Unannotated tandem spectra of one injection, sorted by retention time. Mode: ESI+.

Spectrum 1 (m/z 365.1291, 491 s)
90.9767 43
91.0563 43
141.1678 36
145.0157 38
151.0995 33
243.0968 60
323.2184 33
329.3198 39
365.1338 999

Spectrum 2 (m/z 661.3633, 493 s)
107.9705 50
221.1375 44
239.0824 39
301.1508 39
337.1153 42
338.1711 41
340.7242 36
541.4045 120
542.4095 58
582.4905 69
583.4913 42
651.4742 61
659.4730 56
661.3564 999

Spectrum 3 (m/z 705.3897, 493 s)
149.0197 79
251.1928 79
297.1173 79
339.2029 79
365.1298 362
537.3690 83
541.4002 79
582.4949 102
585.4377 350
586.4309 121
681.4800 79
702.6221 83
702.8413 102
705.3831 999

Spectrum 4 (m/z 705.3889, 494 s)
142.9401 90
151.0343 86
239.0847 121
243.1163 93
281.0985 79
338.1877 83
365.1355 121
585.4302 269
586.4323 196
604.4392 117
605.3521 103
605.4466 90
626.5175 93
705.3831 999

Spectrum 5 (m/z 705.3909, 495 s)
163.0780 107
239.0867 95
287.1478 107
365.1344 362
366.1393 76
367.1638 76
405.2989 80
534.4603 111
559.8531 84
585.4305 187
586.4354 114
622.4003 84
626.5181 172
705.3842 999

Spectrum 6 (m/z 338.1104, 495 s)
125.0586 271
151.0945 296
175.1055 259
277.2418 259
306.8737 333
338.1057 999

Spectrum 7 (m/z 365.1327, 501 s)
141.1159 21
192.9415 21
231.0290 24
242.8470 20
243.0988 40
359.8600 20
363.2113 15
365.1343 999

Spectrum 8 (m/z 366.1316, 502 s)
95.0820 863
117.0171 863
141.0874 999
184.8968 908
202.7733 863
243.0940 727
363.3720 999

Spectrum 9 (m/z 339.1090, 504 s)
144.0000 84
213.2067 73
266.8962 84
296.3195 70
337.1034 999
337.1957 70
339.1120 66

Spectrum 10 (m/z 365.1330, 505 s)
113.1251 33
173.1303 29
192.9332 26
220.9395 30
243.0983 29
301.1406 26
321.9295 25
327.2415 25
362.6676 25
363.1754 17
365.1346 999

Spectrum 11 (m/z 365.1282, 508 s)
81.8895 35
105.0304 35
163.0781 35
213.2151 42
231.0438 35
243.1043 26
244.1031 34
285.1128 37
365.1336 999

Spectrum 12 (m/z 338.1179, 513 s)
151.9733 999
333.3513 791

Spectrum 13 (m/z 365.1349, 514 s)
129.9888 55
141.1133 60
158.9584 46
243.1017 106
320.2050 46
352.3970 55
363.2164 41
365.1343 999

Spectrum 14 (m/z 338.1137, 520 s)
111.1144 874
156.9867 833
305.3152 999
335.1901 958

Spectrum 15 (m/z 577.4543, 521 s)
107.9684 95
115.1115 182
173.1511 112
231.1910 92
269.7307 87
289.2322 73
365.3188 73
365.7863 67
568.8320 76
568.9288 462
569.4326 210
569.9352 210
570.4311 90
577.4470 999

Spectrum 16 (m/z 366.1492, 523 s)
129.9842 999
243.0948 666
245.1573 799
333.2567 899
363.2050 866

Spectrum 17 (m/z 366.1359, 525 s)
121.0953 111
121.8359 140
129.9798 123
184.8844 93
185.8876 111
209.1876 123
214.9636 117
243.1041 129
305.2046 140
327.2521 123
366.1365 999

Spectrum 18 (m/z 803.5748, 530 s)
100.1097 92
117.0881 82
141.1121 999
142.0977 89
142.1155 78
313.7278 100
439.2070 164
460.9984 92
483.9922 85
495.2692 132
496.2676 195
535.3506 85
733.4987 224
734.5024 142

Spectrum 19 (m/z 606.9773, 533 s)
173.1501 219
175.1425 193
241.1952 201
365.1250 146
524.4503 369
525.4565 300
529.4070 549
530.4058 163
597.9507 343
598.4576 407
598.9507 159
599.4528 150
600.9492 189
606.9684 999

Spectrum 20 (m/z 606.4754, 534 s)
115.1100 62
173.1506 103
231.1958 80
270.2210 78
524.4501 91
525.4554 78
529.4083 101
597.9597 212
598.4562 229
598.9536 156
599.0930 55
600.4189 139
600.9275 59
606.4679 999

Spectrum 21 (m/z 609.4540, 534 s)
115.1124 161
173.1592 325
231.1907 147
299.2391 183
529.4084 170
530.4106 268
597.9567 147
598.4430 161
598.9512 156
600.4293 178
606.4700 692
606.9677 575
607.4692 683
609.4472 999

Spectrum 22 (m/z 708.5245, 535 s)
327.0756 266
328.0834 114
365.1351 186
383.1383 525
384.1372 113
385.1396 64
439.2018 524
440.2041 113
495.2650 244
496.2686 90
607.3938 133
663.4524 999
664.4557 431
665.4607 141

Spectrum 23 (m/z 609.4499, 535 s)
122.0643 133
173.1505 173
214.1512 129
231.1921 151
298.7407 271
529.4123 182
597.9523 426
598.4507 178
600.4241 253
601.4312 146
606.4648 999
606.9695 422
607.4706 249
609.4515 697

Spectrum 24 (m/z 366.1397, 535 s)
129.9912 101
147.1158 139
244.0965 96
366.1385 999

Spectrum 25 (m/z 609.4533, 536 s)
117.0881 86
231.1981 134
254.2348 124
269.7268 93
284.9754 82
289.2360 93
444.3498 86
597.9616 110
598.4573 216
598.9538 130
606.4691 546
606.9651 450
607.4749 453
609.4476 999

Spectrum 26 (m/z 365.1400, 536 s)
129.9866 22
163.0706 28
243.0934 33
363.2167 22
365.1354 999

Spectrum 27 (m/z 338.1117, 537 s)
151.0970 324
157.0940 295
165.9162 267
167.9197 338
295.1534 352
296.2987 295
338.1078 999

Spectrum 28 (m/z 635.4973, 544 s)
115.1129 68
117.0893 153
183.1356 65
211.1301 65
231.1937 77
300.2267 71
326.9032 80
336.7611 71
388.2708 82
626.9834 262
627.4769 112
627.9670 165
630.9811 68
635.4926 999

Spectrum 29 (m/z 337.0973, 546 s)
107.9643 703
129.9808 777
208.1107 999
335.1851 703

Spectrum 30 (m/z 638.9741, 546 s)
115.1119 234
309.2015 173
371.2365 147
405.3218 156
626.9834 173
627.4727 225
627.9826 272
629.4440 134
629.9586 195
635.4886 999
635.9930 722
636.4937 567
636.9882 190
638.9708 411

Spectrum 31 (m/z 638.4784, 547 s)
115.1095 119
116.1134 124
117.0873 147
173.1515 206
231.1910 202
269.7161 110
369.2565 124
626.9767 229
627.4594 220
627.9807 156
629.4518 151
635.4868 999
635.9901 930
636.4917 458

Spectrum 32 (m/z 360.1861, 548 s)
105.0330 244
107.9646 124
163.0739 999
164.0786 67
192.9435 44
277.9177 44
295.1859 39
358.0930 41
358.3752 41

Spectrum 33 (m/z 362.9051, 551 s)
105.0333 212
125.9362 186
143.1399 221
149.0609 168
151.0971 168
158.9649 168
163.0744 999
164.0763 690
165.0773 168
192.9418 265
226.9582 416
242.8499 177
297.1207 221
361.1507 230

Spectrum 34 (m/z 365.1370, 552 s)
107.9704 28
163.0755 23
179.0927 20
243.0928 37
303.0373 20
325.8650 21
347.2912 24
348.3109 26
362.3150 20
363.2011 14
365.1342 999

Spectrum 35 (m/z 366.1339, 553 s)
147.1156 102
151.0994 93
199.1739 88
211.1271 93
243.0962 149
254.9435 88
366.1378 999

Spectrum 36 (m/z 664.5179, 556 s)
117.0924 371
173.1494 448
232.2058 371
233.1824 384
299.2425 410
311.2149 410
420.8557 346
551.3107 346
656.4938 999
657.4781 551
658.4675 487
658.9805 384
662.4989 576
662.5737 371

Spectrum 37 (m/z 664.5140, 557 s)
173.1499 117
175.1388 56
227.1967 81
231.1980 54
269.7152 82
298.7371 41
655.9896 176
656.5078 51
656.9977 63
657.5099 56
658.4696 64
658.9670 62
659.4772 54
664.5089 999

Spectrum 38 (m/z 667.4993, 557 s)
117.0896 88
173.1524 172
227.1976 165
231.1905 95
249.2050 92
328.2740 88
541.3284 88
655.9975 151
656.5027 197
664.5074 978
664.7722 92
665.0098 999
665.5096 362
665.5674 155

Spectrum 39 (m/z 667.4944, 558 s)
117.0889 139
173.1507 220
175.1306 104
227.1986 492
231.1919 77
655.9971 121
656.4975 158
656.9877 94
658.4744 101
664.5073 999
665.0085 712
665.5134 467
665.6440 92
667.4868 910

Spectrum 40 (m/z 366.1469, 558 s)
129.9862 315
138.0691 555
243.0985 999
244.0906 407
348.3072 370
351.2782 389
353.4166 407

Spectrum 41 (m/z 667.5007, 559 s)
101.0948 66
117.0914 95
173.1515 182
185.1322 95
227.1971 75
233.1726 66
655.9882 99
656.4932 95
657.0005 70
658.9648 68
664.5122 999
665.0108 455
665.0851 66
665.5112 397

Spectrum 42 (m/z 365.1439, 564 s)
107.9632 580
129.9877 709
141.1157 645
151.0873 709
242.8498 612
243.0909 999
249.1801 612
336.8998 612

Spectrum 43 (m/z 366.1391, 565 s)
109.0973 102
129.9882 102
173.9711 93
178.9945 93
243.1020 156
324.3239 117
328.9088 98
331.1879 98
366.1384 999

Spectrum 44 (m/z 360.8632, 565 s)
105.0340 224
119.0866 80
149.0562 89
163.0744 999
164.0776 72
165.0800 89
183.1196 93
192.9434 267
231.1528 85
250.8968 80
294.9419 85
343.1526 190
358.2368 55
359.2628 89

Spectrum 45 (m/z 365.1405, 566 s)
129.9845 20
207.1113 18
211.0959 17
226.9465 13
243.0954 29
346.2814 18
365.1358 999

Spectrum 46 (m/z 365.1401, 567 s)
106.0374 465
112.0829 697
129.9867 906
141.1088 999
184.8847 929
214.9608 558
221.1406 535
243.0967 372
266.0946 488
295.0035 442
362.1946 442

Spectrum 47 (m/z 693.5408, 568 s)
115.1122 144
173.1509 147
233.1658 90
363.2584 84
641.4272 93
685.0172 123
685.5312 108
686.5135 81
687.2430 72
687.4847 72
688.4788 72
691.0060 93
691.6736 90
693.5312 999

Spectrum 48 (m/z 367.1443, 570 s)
365.1343 999

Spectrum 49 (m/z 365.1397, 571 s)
93.0708 15
132.9845 12
145.9582 14
151.0918 11
158.9646 15
185.0430 17
190.9006 13
209.0009 13
243.1000 29
282.8316 14
347.3733 13
363.2078 11
363.2523 11
365.1345 999

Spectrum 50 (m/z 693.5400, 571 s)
117.0888 72
173.1496 95
215.1562 92
231.1964 60
272.1906 60
299.2358 57
367.2559 57
455.8437 70
685.0125 95
685.5180 87
689.2566 65
691.1318 75
691.7382 67
693.5318 999

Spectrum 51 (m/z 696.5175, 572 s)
115.1117 112
173.1512 256
174.1546 127
233.1732 94
289.2344 112
685.0177 156
685.5172 136
686.0060 197
687.5084 147
687.9885 100
693.5300 919
694.0328 999
694.5339 507
696.5114 790

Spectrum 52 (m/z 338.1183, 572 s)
129.9888 689
151.0946 999

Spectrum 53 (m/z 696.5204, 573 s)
115.1102 169
175.1262 111
206.1964 88
327.7576 96
448.2812 92
560.9457 119
685.0049 330
686.0184 131
686.5396 100
688.4907 92
693.5306 999
694.0368 534
694.5285 296
696.5108 665

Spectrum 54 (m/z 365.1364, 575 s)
107.9651 17
123.9428 16
152.0982 16
158.9634 27
162.8370 16
171.0541 16
192.9412 16
217.0293 16
222.1081 19
243.0927 24
347.3062 20
363.1747 17
363.2143 15
365.1339 999

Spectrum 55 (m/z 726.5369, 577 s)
119.0847 848
120.0865 109
214.1567 77
229.1226 127
231.1947 83
272.1967 68
351.8932 86
413.3229 106
446.3127 71
547.3894 83
548.4069 130
681.4669 668
682.4721 210
726.5280 999

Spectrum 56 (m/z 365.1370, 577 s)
171.1320 18
177.1160 18
192.9422 18
243.0992 40
320.2866 20
321.1411 18
327.3021 18
345.1788 21
363.2142 28
365.1343 999

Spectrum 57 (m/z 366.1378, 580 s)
127.1105 72
129.9872 69
200.0704 72
243.0946 53
254.8774 66
314.1050 66
366.1357 999

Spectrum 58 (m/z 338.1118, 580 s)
254.2525 999
277.2423 862
336.2365 862

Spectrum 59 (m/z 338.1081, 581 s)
204.0348 163
319.2841 124
338.1069 999

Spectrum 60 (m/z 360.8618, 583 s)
105.0331 399
107.9640 130
123.9408 51
153.0882 49
163.0739 999
164.0781 161
190.9018 77
191.9169 49
192.9436 166
295.1880 56
313.2423 51
343.1525 138
345.1648 51
358.3644 51

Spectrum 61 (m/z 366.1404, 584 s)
105.0712 94
129.9848 76
133.0968 69
243.0964 133
257.2314 69
302.7781 83
321.2122 72
324.3168 119
363.6591 47
364.2936 69
366.1369 999

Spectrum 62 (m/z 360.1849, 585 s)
105.0334 214
106.0382 34
107.9654 59
149.0558 38
163.0750 999
164.0773 174
165.0847 45
292.1990 38
325.1975 38

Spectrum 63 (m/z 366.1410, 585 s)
125.0518 108
158.9582 119
233.2184 119
301.2139 108
325.2011 176
364.2246 102
366.1356 999

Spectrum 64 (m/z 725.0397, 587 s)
173.1537 250
174.1627 96
185.1377 129
269.8635 87
301.2236 104
369.8361 112
679.4503 92
705.5317 92
714.5364 96
717.8004 104
722.5507 999
722.6859 92
723.0582 695
725.0294 737

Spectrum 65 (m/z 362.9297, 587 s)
105.0316 330
107.9658 140
123.9430 157
136.0421 165
158.9646 347
163.0733 999
164.0763 149
192.9430 149
226.9495 289
243.0963 140

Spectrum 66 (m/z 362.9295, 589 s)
74.9511 260
105.0351 547
107.9669 356
119.0869 301
124.0362 315
163.0749 753
164.0793 397
185.8908 301
192.9391 301
198.9783 329
226.9509 999
237.0027 274
347.2926 315
360.1852 301

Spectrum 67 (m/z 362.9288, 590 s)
105.0332 617
107.9640 353
141.1184 309
158.9614 323
163.0740 999
164.0778 455
226.9512 426
233.1129 279
294.8876 294
361.2244 220
361.2987 323

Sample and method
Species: Homo sapiens
Acquired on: maXis
Study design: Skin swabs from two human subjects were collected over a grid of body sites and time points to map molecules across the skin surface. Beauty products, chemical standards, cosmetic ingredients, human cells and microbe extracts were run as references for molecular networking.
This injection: material: skin swab
Title: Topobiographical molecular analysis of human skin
